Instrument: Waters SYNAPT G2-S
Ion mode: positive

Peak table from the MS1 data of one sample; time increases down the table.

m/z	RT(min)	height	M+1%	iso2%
309.936	4.41	9.3e1	-	-
232.890	4.41	8.8e1	-	-
102.013	4.41	4.1e2	-	-
108.961	4.41	2.7e2	-	-
213.888	4.41	2.0e2	-	-
429.037	4.41	2.0e2	-	-
152.057	4.41	1.7e2	-	-
347.812	4.41	1.2e2	-	-
413.263	4.41	1.1e2	-	-
395.673	4.42	2.1e2	-	-
140.068	4.42	1.8e2	-	-
410.021	4.42	1.7e2	-	-
98.971	4.42	1.5e2	-	-
112.051	4.42	1.3e2	-	-
277.444	4.42	1.2e2	-	-
199.947	4.42	8.1e1	-	-
140.994	4.42	7.1e1	-	-
233.494	4.43	2.3e2	-	-
193.903	4.43	1.6e2	-	-
191.144	4.43	1.5e2	-	-
155.972	4.43	1.5e2	-	-
185.923	4.43	1.3e2	-	-
124.956	4.43	2.2e2	-	-
139.962	4.43	2.1e2	-	-
169.905	4.43	1.9e2	-	-
156.961	4.43	5.0e2	-	-
95.973	4.43	2.8e2	-	-
181.984	4.43	1.9e2	-	-
187.124	4.43	1.1e2	-	-
282.860	4.43	7.5e1	-	-
232.476	4.44	1.8e2	-	-
195.927	4.44	1.6e2	-	-
196.911	4.44	1.3e2	-	-
122.060	4.44	9.8e1	-	-
219.049	4.44	9.0e1	-	-
197.127	4.44	1.8e2	-	-
429.029	4.44	1.5e2	-	-
170.095	4.45	2.5e2	-	-
171.146	4.45	2.2e2	-	-
98.984	4.45	1.6e2	-	-
251.907	4.45	1.2e2	-	-
122.095	4.45	1.1e2	-	-
220.931	4.45	9.4e1	-	-
184.883	4.46	3.1e2	-	-
179.987	4.46	2.7e2	-	-
161.011	4.46	2.2e2	-	-
141.981	4.46	1.9e2	-	-
275.886	4.46	1.5e2	-	-
134.940	4.46	1.3e2	-	-
199.177	4.46	1.3e2	-	-
150.913	4.46	1.2e2	-	-
249.869	4.46	1.0e2	-	-
191.935	4.47	3.6e2	-	-
90.976	4.47	1.9e2	-	-
186.955	4.47	1.5e2	-	-
273.892	4.47	1.2e2	-	-
218.929	4.47	2.3e2	-	-
624.132	4.47	1.5e2	-	-
87.944	4.47	1.3e2	-	-
202.892	4.47	1.3e2	-	-
214.915	4.48	4.3e2	-	-
218.868	4.48	8.9e1	-	-
193.930	4.48	4.3e2	-	-
177.956	4.48	2.3e2	-	-
241.478	4.48	2.0e2	-	-
213.887	4.48	2.0e2	-	-
218.862	4.48	1.4e2	-	-
241.881	4.49	3.5e2	-	-
233.497	4.49	1.1e2	-	-
183.922	4.49	8.0e1	-	-
224.487	4.49	2.1e2	-	-
142.962	4.49	1.1e2	-	-
141.936	4.49	1.0e2	-	-
246.860	4.50	3.5e2	-	-
348.066	4.50	1.8e2	-	-
605.270	4.50	1.4e2	-	-
232.473	4.50	1.4e2	-	-
223.905	4.51	1.6e2	-	-
309.932	4.51	1.4e2	-	-
262.855	4.51	1.4e2	-	-
130.007	4.51	1.3e2	-	-
167.916	4.52	3.9e2	-	-
261.488	4.52	2.3e2	-	-
240.975	4.52	1.5e2	-	-
185.922	4.52	1.5e2	-	-
279.860	4.52	1.8e2	-	-
142.959	4.52	1.7e2	-	-
113.940	4.52	1.3e2	-	-
139.986	4.53	5.9e2	-	-
319.950	4.53	3.3e2	-	-
183.111	4.53	3.1e2	-	-
236.938	4.53	2.5e2	-	-
177.957	4.53	2.0e2	-	-
181.924	4.53	1.3e2	-	-
177.127	4.53	1.3e2	-	-
429.230	4.53	1.0e2	-	-
429.035	4.54	2.8e2	-	-
597.667	4.54	7.4e1	-	-
187.921	4.54	2.2e2	-	-
156.041	4.54	2.2e2	-	-
